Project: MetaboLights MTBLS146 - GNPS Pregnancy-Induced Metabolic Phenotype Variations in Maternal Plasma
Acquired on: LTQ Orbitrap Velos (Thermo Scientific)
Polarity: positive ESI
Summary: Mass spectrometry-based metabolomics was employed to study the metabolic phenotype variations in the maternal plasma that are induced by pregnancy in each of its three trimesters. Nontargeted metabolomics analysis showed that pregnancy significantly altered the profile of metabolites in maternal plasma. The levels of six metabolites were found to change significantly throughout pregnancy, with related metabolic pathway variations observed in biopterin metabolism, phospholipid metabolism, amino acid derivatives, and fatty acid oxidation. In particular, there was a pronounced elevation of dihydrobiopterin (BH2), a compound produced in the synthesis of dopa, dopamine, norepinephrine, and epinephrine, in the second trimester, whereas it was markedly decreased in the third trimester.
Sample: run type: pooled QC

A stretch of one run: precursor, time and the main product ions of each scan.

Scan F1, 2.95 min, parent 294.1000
+++, over 25%: m/z 160.0958	161.0551
++, 5 to 25%: m/z 132.1191	133.1466	247.1514	248.1226

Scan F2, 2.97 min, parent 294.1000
+++, over 25%: m/z 160.0403	161.0368
++, 5 to 25%: m/z 132.0829	133.0485	247.1151	248.1228

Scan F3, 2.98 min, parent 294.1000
+++, over 25%: m/z 160.0840	161.0680
++, 5 to 25%: m/z 132.0855	133.0828	247.1371	248.1259

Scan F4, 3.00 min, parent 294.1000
+++, over 25%: m/z 160.1029	161.0750
++, 5 to 25%: m/z 132.0954	133.1123	247.1338	248.1453

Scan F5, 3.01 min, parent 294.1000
+++, over 25%: m/z 160.0538	161.0570
++, 5 to 25%: m/z 132.0989	133.0710	247.1662	248.2292

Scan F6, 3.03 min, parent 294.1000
+++, over 25%: m/z 160.0730	161.0462
++, 5 to 25%: m/z 132.1066	133.0985	247.1726	248.1119

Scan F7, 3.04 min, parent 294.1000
+++, over 25%: m/z 160.1202	161.0867
++, 5 to 25%: m/z 132.1222	133.1337	247.1482	248.1625

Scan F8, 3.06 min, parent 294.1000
+++, over 25%: m/z 160.0977	161.0774
++, 5 to 25%: m/z 132.1034	133.1057	247.1280	248.1552

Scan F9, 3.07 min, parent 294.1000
+++, over 25%: m/z 160.0915	161.0765
++, 5 to 25%: m/z 132.1322	133.1389	247.1681	248.1688

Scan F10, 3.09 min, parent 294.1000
+++, over 25%: m/z 160.0708	161.0629
++, 5 to 25%: m/z 132.0990	133.0996	247.1021	248.1255

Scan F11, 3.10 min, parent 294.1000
+++, over 25%: m/z 160.0630	161.0477
++, 5 to 25%: m/z 132.1040	133.0845	247.1032	248.1402

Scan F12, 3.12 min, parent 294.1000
+++, over 25%: m/z 160.0441	161.0600
++, 5 to 25%: m/z 132.0796	133.0676	247.1044	248.1195

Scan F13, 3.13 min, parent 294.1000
+++, over 25%: m/z 160.0853	161.0487
++, 5 to 25%: m/z 132.1105	133.0774	247.1285	248.1522

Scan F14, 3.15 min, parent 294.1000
+++, over 25%: m/z 160.0931	161.0771
++, 5 to 25%: m/z 132.1118	133.0964	247.1883	248.1630

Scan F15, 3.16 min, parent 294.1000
+++, over 25%: m/z 160.0713	161.0814
++, 5 to 25%: m/z 132.0881	133.1087	247.1237	248.1439

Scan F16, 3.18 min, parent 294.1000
+++, over 25%: m/z 160.0710	161.0543
++, 5 to 25%: m/z 132.0785	133.1153	247.1278	248.1274

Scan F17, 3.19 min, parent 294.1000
+++, over 25%: m/z 160.1366	161.0944
++, 5 to 25%: m/z 132.1199	133.1304	247.1788	248.1746

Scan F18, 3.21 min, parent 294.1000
+++, over 25%: m/z 160.1004	161.0813
++, 5 to 25%: m/z 132.1043	133.1420	247.1931	248.1747

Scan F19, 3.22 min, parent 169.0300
+++, over 25%: m/z 141.0371	152.0210
++, 5 to 25%: m/z 126.1380	127.1314	142.0672	151.0769

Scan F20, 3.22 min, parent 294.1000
+++, over 25%: m/z 160.0332	161.0247
++, 5 to 25%: m/z 132.0719	133.0524	247.1039	248.1154

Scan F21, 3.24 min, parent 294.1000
+++, over 25%: m/z 160.0961	161.0687
++, 5 to 25%: m/z 132.0909	133.1044	247.1501	248.1547

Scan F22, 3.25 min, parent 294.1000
+++, over 25%: m/z 160.1051	161.0699
++, 5 to 25%: m/z 132.1009	133.1178	247.1400	248.1288

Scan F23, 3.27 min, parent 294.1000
+++, over 25%: m/z 160.0679	161.0513
++, 5 to 25%: m/z 132.0905	133.0778	247.1257	248.1736

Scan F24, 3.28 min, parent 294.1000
+++, over 25%: m/z 160.0496	161.0339
++, 5 to 25%: m/z 132.0736	133.0843	247.1218	248.1538

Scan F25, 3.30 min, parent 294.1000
+++, over 25%: m/z 160.0461	161.0627
++, 5 to 25%: m/z 132.1081	133.0825	247.1248	248.1249

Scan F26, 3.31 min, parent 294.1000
+++, over 25%: m/z 160.0658	161.0410
++, 5 to 25%: m/z 132.0822	133.0612	247.1372	248.0770

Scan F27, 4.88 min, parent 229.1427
+++, over 25%: m/z 129.1032	147.0952	211.1611
++, 5 to 25%: m/z 111.1166	142.1424	193.1318
+, up to 5%: m/z 141.1405

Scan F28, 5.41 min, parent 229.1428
+++, over 25%: m/z 129.1013	147.0436	211.1308
++, 5 to 25%: m/z 111.0973	141.1113	142.1088	193.0944
+, up to 5%: m/z 101.1328

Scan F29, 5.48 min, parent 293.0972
+++, over 25%: m/z 247.1618
+, up to 5%: m/z 134.1311	249.0957	275.2810

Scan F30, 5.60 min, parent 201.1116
+++, over 25%: m/z 111.1211	129.0697	183.1139
++, 5 to 25%: m/z 147.0685
+, up to 5%: m/z 101.1192	155.1588

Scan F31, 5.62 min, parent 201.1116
+++, over 25%: m/z 111.1086	129.0787	183.1290
++, 5 to 25%: m/z 147.0985
+, up to 5%: m/z 101.1104	155.1225	165.1370

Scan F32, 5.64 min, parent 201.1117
+++, over 25%: m/z 111.0883	129.1004	183.1385
++, 5 to 25%: m/z 147.0933
+, up to 5%: m/z 153.0746

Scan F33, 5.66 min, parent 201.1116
+++, over 25%: m/z 111.0811	129.0572	183.0780
++, 5 to 25%: m/z 147.0257
+, up to 5%: m/z 101.1083	153.1029	155.0302

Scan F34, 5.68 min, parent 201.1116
+++, over 25%: m/z 111.1197	129.0884	183.1202
++, 5 to 25%: m/z 147.1037
+, up to 5%: m/z 101.0922	153.1591	155.1468	173.1658

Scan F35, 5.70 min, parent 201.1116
+++, over 25%: m/z 111.1092	129.0537	183.1058
++, 5 to 25%: m/z 147.0902
+, up to 5%: m/z 101.0903	153.1113	169.0837

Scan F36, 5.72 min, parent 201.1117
+++, over 25%: m/z 111.0916	129.0784	183.0859
++, 5 to 25%: m/z 147.0757
+, up to 5%: m/z 101.0977	153.1194	155.0023	165.1646	169.0515

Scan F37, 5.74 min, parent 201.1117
+++, over 25%: m/z 111.1206	129.1076	183.1297
++, 5 to 25%: m/z 147.1108
+, up to 5%: m/z 101.1354	155.0891

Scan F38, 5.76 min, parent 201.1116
+++, over 25%: m/z 111.1061	129.0852	183.0786
++, 5 to 25%: m/z 147.0423
+, up to 5%: m/z 101.0682	155.0139	165.0803

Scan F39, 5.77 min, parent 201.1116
+++, over 25%: m/z 111.1287	129.0977	183.1161
++, 5 to 25%: m/z 147.0912
+, up to 5%: m/z 153.1815	155.0659	165.1654

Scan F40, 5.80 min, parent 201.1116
+++, over 25%: m/z 111.1035	129.0529	183.1103
++, 5 to 25%: m/z 147.0398
+, up to 5%: m/z 101.0697	154.9952	165.1860	169.0178	173.1474

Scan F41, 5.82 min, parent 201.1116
+++, over 25%: m/z 111.0972	129.0981	183.1158
++, 5 to 25%: m/z 147.1270
+, up to 5%: m/z 101.1334	153.1998	155.0323	165.1600

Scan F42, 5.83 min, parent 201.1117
+++, over 25%: m/z 111.0645	129.0562	183.0866
++, 5 to 25%: m/z 147.0914
+, up to 5%: m/z 101.1101	153.1642	155.0254	165.1355

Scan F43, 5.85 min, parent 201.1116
+++, over 25%: m/z 111.1058	129.1269	183.1624
++, 5 to 25%: m/z 147.1014
+, up to 5%: m/z 153.1919	165.1489	169.1548

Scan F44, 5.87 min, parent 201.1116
+++, over 25%: m/z 111.0846	129.0672	183.1140
++, 5 to 25%: m/z 147.0408
+, up to 5%: m/z 101.1012	153.1361	155.1130	165.0986	169.1069

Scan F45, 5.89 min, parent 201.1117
+++, over 25%: m/z 111.0845	129.0451	183.0986
++, 5 to 25%: m/z 147.0539
+, up to 5%: m/z 155.0398	165.1739	169.0424

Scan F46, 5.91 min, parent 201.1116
+++, over 25%: m/z 111.0739	129.0500	183.0780
++, 5 to 25%: m/z 147.0520
+, up to 5%: m/z 101.1006	155.0023	157.0363	169.0388

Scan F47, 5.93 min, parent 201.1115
+++, over 25%: m/z 111.0933	129.0876	183.1012
++, 5 to 25%: m/z 147.0830
+, up to 5%: m/z 101.1197	165.1059

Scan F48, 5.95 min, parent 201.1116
+++, over 25%: m/z 111.0683	129.0562	183.0757
++, 5 to 25%: m/z 147.0463
+, up to 5%: m/z 101.0885	153.0530	154.9929	165.1332	168.9579

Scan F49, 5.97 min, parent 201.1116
+++, over 25%: m/z 111.0580	129.0564	183.0659
++, 5 to 25%: m/z 147.0356
+, up to 5%: m/z 154.9964	165.1009	169.0429

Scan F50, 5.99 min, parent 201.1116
+++, over 25%: m/z 111.1023	129.0831	183.1003
++, 5 to 25%: m/z 147.0782
+, up to 5%: m/z 101.1148	155.0966	157.0771	165.0943	169.0477

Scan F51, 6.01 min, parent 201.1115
+++, over 25%: m/z 111.0847	129.0528	183.0834
++, 5 to 25%: m/z 147.0708
+, up to 5%: m/z 101.0952	154.9563	165.1353	169.0198
